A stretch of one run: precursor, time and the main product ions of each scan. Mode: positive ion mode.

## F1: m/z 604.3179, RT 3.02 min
```text
(230.115,37.9)
(231.113,9.4)
(244.129,100.0)
(248.148,13.5)
(263.176,13.7)
(279.134,13.3)
(281.152,12.3)
(293.186,13.4)
(299.161,8.1)
(321.184,11.5)
```

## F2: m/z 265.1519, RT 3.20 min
```text
(72.081,23.3)
(117.033,19.4)
(120.080,40.5)
(123.044,13.7)
(145.029,80.2)
(146.031,7.6)
(149.061,31.3)
(159.081,6.0)
(166.086,14.5)
(177.055,100.0)
```

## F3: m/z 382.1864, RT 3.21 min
```text
(129.102,13.4)
(181.086,43.7)
(194.041,41.5)
(196.055,15.1)
(201.123,10.2)
(206.083,9.9)
(222.114,9.8)
(225.058,20.3)
(237.059,100.0)
(326.106,9.6)
```

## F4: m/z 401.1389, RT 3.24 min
```text
(175.074,36.5)
(176.083,45.1)
(191.071,76.0)
(192.076,15.4)
(192.101,17.9)
(206.094,100.0)
(207.102,95.0)
(208.102,12.3)
(222.113,39.3)
(265.132,27.8)
```

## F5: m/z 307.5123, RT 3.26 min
```text
(84.082,16.6)
(103.055,12.9)
(110.071,5.0)
(120.081,100.0)
(121.087,5.9)
(129.103,59.4)
(133.059,7.7)
(186.124,8.1)
(240.136,9.9)
(305.160,31.4)
```

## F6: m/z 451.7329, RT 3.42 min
```text
(86.097,8.5)
(133.061,11.7)
(241.129,9.8)
(269.126,5.7)
(286.152,5.6)
(287.056,100.0)
(288.059,20.0)
(371.239,6.1)
(399.235,4.9)
```

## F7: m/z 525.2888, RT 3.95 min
```text
(102.052,4.9)
(129.103,4.8)
(136.075,7.3)
(157.022,10.3)
(247.106,4.7)
(251.139,6.6)
(253.120,4.3)
(253.158,6.0)
(431.072,5.4)
(525.289,100.0)
```

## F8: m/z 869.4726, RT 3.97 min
```text
(226.119,62.0)
(355.162,100.0)
(454.230,72.3)
(525.265,24.1)
(567.309,27.0)
(624.334,57.8)
(699.365,71.5)
(700.369,37.2)
(737.420,27.1)
(869.472,56.1)
```

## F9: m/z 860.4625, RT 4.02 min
```text
(576.267,18.7)
(645.320,19.1)
(675.337,19.2)
(776.415,37.6)
(777.424,22.9)
(806.429,100.0)
(807.432,45.5)
(824.431,40.2)
(842.451,20.3)
(860.461,53.3)
```

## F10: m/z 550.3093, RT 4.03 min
```text
(86.097,16.2)
(175.119,12.9)
(199.180,16.0)
(201.124,14.0)
(227.176,7.7)
(253.168,11.6)
(305.161,26.6)
(401.287,44.5)
(402.293,10.2)
(548.355,100.0)
```

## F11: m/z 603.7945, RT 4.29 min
```text
(104.055,12.0)
(129.105,15.6)
(146.061,10.9)
(159.091,24.0)
(183.150,38.9)
(188.071,100.0)
(202.082,19.0)
(205.098,45.2)
(301.072,26.4)
(416.236,10.3)
```

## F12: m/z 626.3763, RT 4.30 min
```text
(129.103,11.7)
(230.150,9.1)
(329.219,8.3)
(541.012,10.5)
(623.032,100.0)
(624.034,27.4)
```

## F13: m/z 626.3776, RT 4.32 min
```text
(129.102,6.7)
(230.151,6.2)
(329.218,4.3)
(478.993,4.9)
(541.009,11.0)
(623.032,100.0)
(624.033,25.2)
```

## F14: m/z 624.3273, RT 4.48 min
```text
(120.081,22.0)
(169.097,4.9)
(199.109,4.2)
(217.134,8.3)
(219.150,18.9)
(227.103,9.8)
(247.144,9.0)
(477.990,4.5)
(540.006,11.8)
(622.029,100.0)
```

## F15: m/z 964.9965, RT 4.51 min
```text
(244.130,100.0)
(245.132,14.1)
(279.136,14.9)
(281.152,13.8)
(309.146,23.2)
(327.156,10.4)
(378.203,24.1)
(408.214,29.9)
(955.487,12.4)
(955.990,15.8)
```

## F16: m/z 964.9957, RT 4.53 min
```text
(244.130,100.0)
(245.131,15.6)
(279.135,14.1)
(309.146,23.2)
(317.172,14.3)
(327.155,14.8)
(345.166,15.5)
(378.204,22.3)
(408.214,27.0)
(955.486,14.5)
```

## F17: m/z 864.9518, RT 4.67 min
```text
(200.104,10.8)
(230.113,100.0)
(231.116,10.9)
(337.224,18.4)
(365.217,21.8)
(594.325,35.4)
(595.325,9.4)
(728.398,11.9)
(772.415,9.1)
(838.447,11.8)
```

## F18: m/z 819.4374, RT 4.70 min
```text
(120.082,11.4)
(136.077,13.1)
(173.127,25.7)
(201.123,68.3)
(217.136,25.5)
(245.128,45.0)
(300.192,100.0)
(301.193,17.3)
(360.189,27.2)
(816.425,13.4)
```

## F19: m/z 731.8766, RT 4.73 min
```text
(136.076,10.1)
(183.147,10.8)
(230.114,100.0)
(231.118,11.1)
(245.129,11.0)
(337.225,20.4)
(365.218,19.9)
(378.204,10.7)
(609.339,10.7)
(673.786,12.5)
```

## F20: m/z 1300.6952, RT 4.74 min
```text
(337.224,11.4)
(365.219,23.3)
(594.325,100.0)
(595.327,32.3)
(609.340,11.8)
(838.446,33.7)
(839.449,15.6)
(1001.510,8.7)
(1071.588,12.6)
(1300.694,89.8)
```

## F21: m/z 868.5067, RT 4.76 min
```text
(207.066,1.1)
(230.113,2.4)
(300.192,1.7)
(337.218,0.9)
(365.223,1.6)
(594.319,1.2)
(609.340,1.0)
(670.327,1.3)
(683.819,1.2)
(868.505,100.0)
```

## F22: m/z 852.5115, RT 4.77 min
```text
(852.510,100.0)
```

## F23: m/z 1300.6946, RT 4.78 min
```text
(300.194,10.0)
(337.226,15.6)
(365.219,28.1)
(594.325,100.0)
(595.328,32.6)
(609.337,13.2)
(838.445,35.1)
(839.452,16.2)
(1071.587,13.6)
(1300.696,74.8)
```

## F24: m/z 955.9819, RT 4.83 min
```text
(147.077,8.9)
(244.130,100.0)
(245.131,13.3)
(281.152,11.2)
(309.144,8.1)
(317.172,7.9)
(408.211,12.6)
(444.234,7.9)
(946.971,7.8)
(947.484,7.5)
```

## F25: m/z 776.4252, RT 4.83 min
```text
(197.132,10.9)
(230.113,25.9)
(245.113,100.0)
(296.195,18.1)
(342.189,15.9)
(427.272,9.4)
(455.267,13.4)
(527.287,9.6)
(583.329,26.5)
(725.425,15.9)
```

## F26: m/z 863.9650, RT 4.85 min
```text
(147.077,13.6)
(201.124,8.6)
(227.103,4.6)
(244.130,100.0)
(245.132,14.6)
(300.193,11.4)
(337.225,6.5)
(365.219,7.1)
(609.340,4.4)
(655.340,4.4)
```

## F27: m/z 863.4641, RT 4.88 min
```text
(147.077,14.0)
(201.124,10.2)
(227.103,4.9)
(244.129,100.0)
(245.132,14.1)
(300.193,11.9)
(337.224,6.8)
(365.220,7.5)
(609.340,4.2)
(655.342,4.4)
```

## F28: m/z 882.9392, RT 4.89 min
```text
(173.129,13.4)
(201.124,46.2)
(244.129,29.0)
(300.193,14.3)
(746.887,11.8)
(818.908,8.9)
(873.928,11.6)
(874.426,13.1)
(876.940,9.2)
(882.938,100.0)
```

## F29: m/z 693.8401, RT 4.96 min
```text
(70.065,8.6)
(136.075,27.4)
(207.113,7.4)
(229.155,100.0)
(230.156,11.8)
(313.149,12.6)
(322.160,7.9)
(471.237,7.6)
(499.233,8.4)
(662.291,9.6)
```

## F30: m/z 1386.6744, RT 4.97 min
```text
(499.234,20.7)
(662.292,21.7)
(733.329,21.4)
(825.354,19.6)
(924.424,23.5)
(1059.456,29.8)
(1158.524,100.0)
(1159.529,71.7)
(1160.538,20.5)
(1386.673,61.7)
```

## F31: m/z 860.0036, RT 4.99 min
```text
(169.133,62.9)
(197.129,55.6)
(230.115,55.3)
(240.098,37.3)
(258.108,76.8)
(441.308,37.7)
(730.956,47.1)
(731.456,47.1)
(850.998,43.2)
(860.005,100.0)
```

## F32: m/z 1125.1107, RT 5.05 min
```text
(245.114,100.0)
(246.117,11.6)
(342.182,10.6)
(455.265,12.2)
(583.324,59.7)
(584.329,20.7)
(827.430,70.5)
(828.433,29.0)
(829.434,9.7)
(1032.607,13.3)
```

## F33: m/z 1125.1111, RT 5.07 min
```text
(245.113,100.0)
(246.115,13.1)
(355.162,8.7)
(373.172,9.6)
(455.265,13.1)
(583.325,56.0)
(584.327,22.4)
(827.429,58.1)
(828.432,29.4)
(1032.609,11.6)
```

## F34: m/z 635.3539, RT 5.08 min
```text
(70.065,18.7)
(86.099,8.3)
(136.075,100.0)
(169.132,18.7)
(181.096,22.9)
(258.079,8.6)
(263.140,7.2)
(264.132,9.9)
(275.102,8.3)
(292.132,7.8)
```

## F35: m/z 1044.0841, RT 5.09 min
```text
(245.114,100.0)
(246.117,12.0)
(342.182,8.3)
(455.267,9.7)
(583.324,36.5)
(584.327,12.9)
(638.353,7.5)
(827.430,44.7)
(828.433,19.7)
(1032.609,9.7)
```

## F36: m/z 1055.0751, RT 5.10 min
```text
(227.103,31.7)
(245.117,31.3)
(326.172,38.0)
(491.251,100.0)
(735.372,89.3)
(736.375,42.9)
(941.010,40.2)
(941.512,37.7)
(1052.546,72.1)
(1053.549,49.8)
```

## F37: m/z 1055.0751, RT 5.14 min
```text
(200.140,28.4)
(245.114,85.9)
(818.957,22.0)
(819.458,18.0)
(827.431,20.8)
(941.010,100.0)
(941.511,97.4)
(942.013,58.1)
(942.515,22.7)
(1055.074,38.1)
```

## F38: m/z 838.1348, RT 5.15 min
```text
(226.120,12.3)
(245.114,100.0)
(246.117,12.5)
(340.160,16.4)
(342.179,15.3)
(453.246,21.9)
(455.266,14.5)
(583.323,35.6)
(653.363,17.1)
(827.426,17.3)
```

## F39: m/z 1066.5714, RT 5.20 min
```text
(197.128,7.0)
(245.114,100.0)
(246.118,10.8)
(342.182,7.0)
(455.267,10.2)
(583.326,43.6)
(584.325,12.7)
(638.354,8.5)
(827.432,13.6)
(828.435,6.5)
```

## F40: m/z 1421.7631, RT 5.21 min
```text
(245.113,100.0)
(246.117,11.7)
(355.162,8.6)
(373.170,13.5)
(455.263,13.0)
(583.325,49.5)
(584.329,15.1)
(827.429,55.6)
(828.434,22.4)
(829.442,8.5)
```

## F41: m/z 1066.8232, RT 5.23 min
```text
(245.114,100.0)
(246.117,18.2)
(273.145,9.9)
(342.178,16.5)
(455.267,13.7)
(583.324,53.6)
(638.355,11.6)
(827.427,26.5)
(828.451,10.1)
(955.521,8.9)
```

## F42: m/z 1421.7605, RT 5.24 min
```text
(245.114,100.0)
(246.117,11.3)
(355.161,7.9)
(373.168,7.0)
(555.328,7.4)
(583.324,42.1)
(584.325,11.9)
(728.400,6.9)
(827.426,41.2)
(828.426,16.5)
```

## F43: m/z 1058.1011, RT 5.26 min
```text
(176.092,9.6)
(273.145,100.0)
(274.148,14.2)
(341.181,13.9)
(342.181,9.3)
(583.326,23.4)
(584.326,7.1)
(855.460,21.9)
(856.458,10.7)
(1054.618,7.7)
```

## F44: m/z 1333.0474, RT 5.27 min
```text
(245.113,100.0)
(246.116,9.5)
(342.183,6.9)
(355.160,7.1)
(455.262,7.2)
(583.323,39.7)
(584.325,15.3)
(638.351,6.6)
(827.430,26.8)
(828.436,11.4)
```

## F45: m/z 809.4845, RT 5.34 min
```text
(120.081,8.8)
(217.134,6.2)
(245.131,8.3)
(279.168,5.7)
(342.182,9.2)
(376.223,19.3)
(473.276,100.0)
(474.281,34.4)
(638.349,7.9)
(751.432,6.3)
```

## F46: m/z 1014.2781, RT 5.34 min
```text
(120.081,10.6)
(187.143,8.1)
(244.129,28.8)
(245.118,16.7)
(296.160,6.2)
(341.182,100.0)
(342.186,19.5)
(489.231,7.5)
(640.365,6.8)
(809.425,7.8)
```

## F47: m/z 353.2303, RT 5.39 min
```text
(120.081,5.1)
(270.471,5.1)
(298.481,5.5)
(353.230,100.0)
```

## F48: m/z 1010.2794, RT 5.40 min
```text
(120.081,36.7)
(323.172,40.1)
(341.182,33.2)
(392.193,66.8)
(395.229,19.8)
(410.204,36.9)
(491.262,49.2)
(526.273,19.9)
(640.370,100.0)
(641.371,33.5)
```

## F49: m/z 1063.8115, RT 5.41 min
```text
(120.081,19.2)
(245.115,59.9)
(323.172,45.4)
(341.182,62.0)
(392.194,59.2)
(395.230,17.6)
(410.204,28.4)
(491.262,39.5)
(640.366,100.0)
(641.370,36.3)
```

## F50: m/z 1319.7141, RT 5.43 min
```text
(245.114,100.0)
(246.116,12.2)
(455.266,10.0)
(583.324,51.3)
(584.328,18.5)
(638.350,10.5)
(827.428,49.7)
(828.433,24.8)
(1032.609,18.2)
(1033.610,11.3)
```

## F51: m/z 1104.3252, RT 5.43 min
```text
(120.082,18.5)
(323.172,27.9)
(341.184,12.7)
(392.191,32.9)
(410.203,19.7)
(509.273,16.7)
(515.742,13.2)
(543.319,11.7)
(640.364,100.0)
(641.370,25.4)
```

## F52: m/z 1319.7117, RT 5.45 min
```text
(245.113,100.0)
(373.171,10.2)
(455.265,10.0)
(583.324,34.7)
(584.328,15.5)
(638.352,10.4)
(827.432,39.4)
(828.429,15.6)
(1032.608,12.4)
(1033.608,11.3)
```

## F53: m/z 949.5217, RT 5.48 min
```text
(201.124,13.9)
(245.114,100.0)
(246.116,11.4)
(300.192,16.7)
(340.163,14.5)
(342.182,12.2)
(455.265,12.9)
(583.324,29.4)
(584.326,10.3)
(827.433,17.2)
```

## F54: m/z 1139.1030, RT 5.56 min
```text
(173.129,37.6)
(201.125,31.0)
(284.161,19.6)
(302.173,30.6)
(323.173,44.0)
(392.194,58.4)
(410.201,24.3)
(491.261,41.2)
(640.369,100.0)
(641.369,38.5)
```

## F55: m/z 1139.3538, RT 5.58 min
```text
(173.128,42.4)
(201.125,32.0)
(284.160,20.5)
(302.171,23.8)
(323.172,50.0)
(392.193,50.5)
(410.204,28.4)
(491.260,43.5)
(640.365,100.0)
(641.367,43.2)
```

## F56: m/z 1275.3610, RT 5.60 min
```text
(245.114,31.4)
(273.145,100.0)
(342.181,12.3)
(472.299,12.3)
(475.220,16.1)
(583.322,50.3)
(584.322,18.6)
(638.346,16.1)
(855.449,16.2)
(1032.600,20.6)
```

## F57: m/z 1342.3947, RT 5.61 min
```text
(227.103,31.3)
(326.173,27.1)
(475.224,100.0)
(476.224,26.5)
(583.321,49.0)
(584.326,21.9)
(638.352,16.1)
(1032.612,18.1)
(1057.546,32.5)
(1058.542,27.8)
```

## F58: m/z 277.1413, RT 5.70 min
```text
(84.961,5.2)
(151.008,5.5)
(173.053,6.6)
(174.055,4.5)
(201.046,100.0)
(202.051,5.6)
(219.056,18.9)
(277.139,7.6)
```

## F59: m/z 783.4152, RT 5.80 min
```text
(136.074,4.6)
(169.136,6.2)
(216.125,2.8)
(603.393,3.1)
(637.351,3.1)
(783.414,100.0)
```

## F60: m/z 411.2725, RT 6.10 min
```text
(110.070,4.0)
(268.962,4.4)
(409.259,4.8)
(411.271,100.0)
```

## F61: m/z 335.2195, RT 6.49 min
```text
(211.067,4.6)
(294.239,4.8)
(335.219,100.0)
```

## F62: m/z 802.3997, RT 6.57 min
```text
(140.070,13.1)
(152.070,20.7)
(220.040,11.5)
(337.275,86.7)
(338.277,21.9)
(538.298,22.1)
(556.303,100.0)
(557.312,26.6)
(586.310,20.7)
(604.323,15.7)
```

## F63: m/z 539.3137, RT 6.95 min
```text
(104.106,10.4)
(146.982,8.6)
(184.074,6.7)
(337.270,5.1)
(483.248,40.0)
(484.246,5.8)
(537.303,100.0)
(539.308,9.3)
```

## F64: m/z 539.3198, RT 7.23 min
```text
(146.984,4.7)
(226.940,6.9)
(485.264,11.5)
(539.319,100.0)
```

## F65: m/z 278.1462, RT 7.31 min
```text
(81.071,10.6)
(95.087,13.5)
(98.976,14.9)
(109.102,9.1)
(112.990,8.8)
(124.993,8.9)
(131.001,100.0)
(149.012,50.4)
(191.024,7.3)
(203.022,9.6)
```

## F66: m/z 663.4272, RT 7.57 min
```text
(149.134,4.2)
(161.136,2.0)
(184.074,11.6)
(241.179,3.6)
(335.258,2.1)
(519.404,26.6)
(520.406,6.1)
(521.416,2.5)
(622.031,3.9)
(663.428,100.0)
```

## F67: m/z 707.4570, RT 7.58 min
```text
(184.073,12.7)
(543.344,3.5)
(644.008,5.6)
(705.403,39.8)
(707.454,100.0)
```

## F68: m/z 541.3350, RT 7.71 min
```text
(104.106,4.4)
(146.982,2.5)
(184.071,3.0)
(220.959,2.3)
(311.297,2.7)
(341.304,6.0)
(443.254,2.1)
(487.281,15.4)
(541.335,100.0)
```

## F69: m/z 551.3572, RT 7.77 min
```text
(184.072,15.8)
(341.300,4.6)
(345.239,9.0)
(551.356,100.0)
```

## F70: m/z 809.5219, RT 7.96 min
```text
(135.004,3.3)
(184.075,26.3)
(207.998,5.8)
(227.199,2.7)
(806.565,2.7)
(809.522,100.0)
```

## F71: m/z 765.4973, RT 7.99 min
```text
(184.074,12.6)
(765.499,100.0)
```

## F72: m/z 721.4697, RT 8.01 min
```text
(184.073,7.2)
(543.372,1.5)
(721.472,100.0)
```

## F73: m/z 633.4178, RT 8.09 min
```text
(184.072,11.3)
(308.300,6.6)
(493.385,19.3)
(494.385,6.4)
(495.418,4.8)
(633.419,100.0)
```

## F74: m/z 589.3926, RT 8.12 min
```text
(229.144,4.6)
(287.081,4.5)
(587.545,7.3)
(589.394,100.0)
```

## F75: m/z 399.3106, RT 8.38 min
```text
(135.119,5.5)
(311.294,100.0)
(312.301,34.5)
(399.306,45.0)
```

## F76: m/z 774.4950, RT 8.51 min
```text
(184.074,100.0)
(185.076,7.3)
(195.004,7.2)
(259.213,9.5)
(306.276,15.1)
(313.282,10.3)
(353.269,13.3)
(445.158,7.2)
(613.463,9.4)
(615.456,7.7)
```

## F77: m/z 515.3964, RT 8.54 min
```text
(112.028,16.8)
(131.002,22.4)
(223.049,32.4)
(231.143,50.0)
(295.195,26.9)
(313.206,28.0)
(331.215,25.5)
(350.259,100.0)
(350.761,42.8)
(387.244,26.7)
```

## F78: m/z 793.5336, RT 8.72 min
```text
(80.949,31.1)
(82.943,10.5)
(184.074,100.0)
(339.225,8.6)
(379.284,24.3)
(437.194,30.6)
(437.244,11.5)
(605.549,46.1)
(606.551,22.5)
(607.559,8.1)
```

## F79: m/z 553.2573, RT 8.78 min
```text
(80.949,5.7)
(419.188,4.9)
(461.333,4.4)
(550.626,100.0)
(551.499,4.4)
(551.630,52.1)
(553.258,90.2)
```

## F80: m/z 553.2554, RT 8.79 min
```text
(80.949,5.5)
(298.349,11.3)
(550.628,100.0)
(551.638,44.2)
(553.256,72.2)
```

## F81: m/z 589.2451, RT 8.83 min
```text
(455.334,13.7)
(493.391,10.2)
(529.220,18.9)
(530.226,11.9)
(533.256,33.7)
(558.023,8.2)
(587.547,42.7)
(589.243,100.0)
```

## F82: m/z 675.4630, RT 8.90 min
```text
(184.074,10.0)
(672.433,22.5)
(672.933,13.3)
(673.434,10.6)
(673.938,5.0)
(675.468,100.0)
```

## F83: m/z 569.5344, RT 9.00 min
```text
(133.095,6.4)
(170.152,23.6)
(283.264,9.8)
(284.296,7.2)
(311.297,16.9)
(551.523,18.6)
(552.522,7.5)
(566.622,9.7)
(567.620,6.1)
(569.531,100.0)
```

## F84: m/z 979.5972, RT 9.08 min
```text
(198.864,1.3)
(306.280,5.1)
(307.284,1.6)
(308.298,2.0)
(575.502,3.9)
(576.504,2.0)
(577.517,2.2)
(683.364,4.4)
(699.356,1.4)
(979.599,100.0)
```

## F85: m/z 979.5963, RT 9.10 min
```text
(306.279,6.0)
(308.291,2.3)
(341.304,1.4)
(575.506,3.7)
(576.504,2.3)
(683.362,4.3)
(697.497,2.3)
(699.357,2.7)
(977.579,1.4)
(979.596,100.0)
```

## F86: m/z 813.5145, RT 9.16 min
```text
(125.000,5.4)
(184.074,100.0)
(185.076,4.6)
(186.948,4.7)
(207.999,5.8)
(629.557,7.8)
(631.564,7.1)
(813.510,23.8)
```

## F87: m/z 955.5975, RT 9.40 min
```text
(282.283,3.2)
(339.288,3.7)
(358.769,3.3)
(585.411,4.8)
(659.373,3.2)
(660.374,2.5)
(699.360,4.8)
(955.596,100.0)
```

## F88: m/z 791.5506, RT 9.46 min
```text
(184.074,100.0)
(603.535,4.9)
(605.549,48.0)
(606.555,18.8)
(607.552,4.9)
(609.442,5.2)
(788.537,4.3)
(791.549,33.8)
```

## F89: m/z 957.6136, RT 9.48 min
```text
(279.233,18.9)
(335.259,8.5)
(337.275,100.0)
(338.275,9.9)
(353.268,38.0)
(615.500,33.3)
(616.502,13.2)
(953.577,9.1)
(954.588,13.5)
(955.589,24.3)
```

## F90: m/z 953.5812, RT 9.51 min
```text
(261.222,9.6)
(279.231,15.8)
(335.257,7.9)
(337.274,100.0)
(338.277,17.8)
(353.270,57.5)
(615.497,51.2)
(616.505,12.0)
(777.549,10.5)
(953.580,93.6)
```

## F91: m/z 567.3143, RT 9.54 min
```text
(267.271,4.8)
(282.282,6.8)
(310.308,7.7)
(311.295,6.2)
(312.330,4.0)
(495.299,15.4)
(496.303,7.9)
(565.370,3.0)
(565.615,4.4)
(567.315,100.0)
```

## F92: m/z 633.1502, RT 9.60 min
```text
(223.064,2.9)
(225.057,2.7)
(285.009,2.2)
(287.009,3.1)
(355.068,4.1)
(356.073,2.2)
(357.068,6.0)
(358.069,2.4)
(361.032,1.7)
(633.150,100.0)
```

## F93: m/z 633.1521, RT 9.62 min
```text
(225.062,4.5)
(300.063,6.7)
(311.293,5.5)
(355.068,4.6)
(357.067,6.6)
(358.064,4.5)
(631.450,5.7)
(633.148,100.0)
```

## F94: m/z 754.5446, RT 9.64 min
```text
(109.100,1.1)
(184.073,19.7)
(185.075,2.3)
(339.286,1.1)
(575.503,1.7)
(597.489,1.2)
(599.508,2.2)
(615.492,3.8)
(616.499,1.7)
(754.546,100.0)
```

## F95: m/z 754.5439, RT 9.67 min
```text
(120.967,7.0)
(164.008,15.5)
(184.074,28.4)
(401.264,4.1)
(595.467,7.6)
(596.479,3.3)
(617.455,25.1)
(618.456,5.1)
(715.432,9.8)
(754.544,100.0)
```

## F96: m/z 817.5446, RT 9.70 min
```text
(184.074,54.8)
(185.076,5.4)
(337.273,4.3)
(521.312,7.0)
(537.304,11.5)
(629.548,4.6)
(630.554,2.8)
(631.563,12.8)
(632.568,3.6)
(817.545,100.0)
```

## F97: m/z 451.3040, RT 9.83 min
```text
(138.129,6.6)
(166.124,5.9)
(184.890,7.5)
(270.317,11.3)
(379.280,7.9)
(413.267,7.3)
(436.419,6.1)
(449.202,5.2)
(451.303,100.0)
```

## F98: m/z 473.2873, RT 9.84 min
```text
(249.068,32.9)
(305.130,62.7)
(306.133,16.7)
(329.242,33.6)
(361.194,100.0)
(362.198,29.5)
(401.265,67.1)
(402.268,25.8)
(417.258,17.6)
(473.291,12.0)
```

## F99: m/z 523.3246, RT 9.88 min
```text
(184.072,1.1)
(184.890,1.5)
(284.820,1.3)
(451.303,16.4)
(452.307,4.0)
(453.315,1.5)
(520.355,0.9)
(521.289,0.8)
(523.324,100.0)
```

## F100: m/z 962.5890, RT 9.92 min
```text
(681.344,9.4)
(682.349,3.4)
(683.362,7.0)
(684.367,2.6)
(799.531,1.9)
(962.589,100.0)
```

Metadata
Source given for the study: food metagenome
Acquired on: maXis
Preparation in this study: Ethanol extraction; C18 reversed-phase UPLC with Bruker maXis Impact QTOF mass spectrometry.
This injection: method: C18 RP-UPLC, Bruker maXis Impact QTOF; material: food; extract: ethanol
Dataset: ONR - Human Diet - QTOF
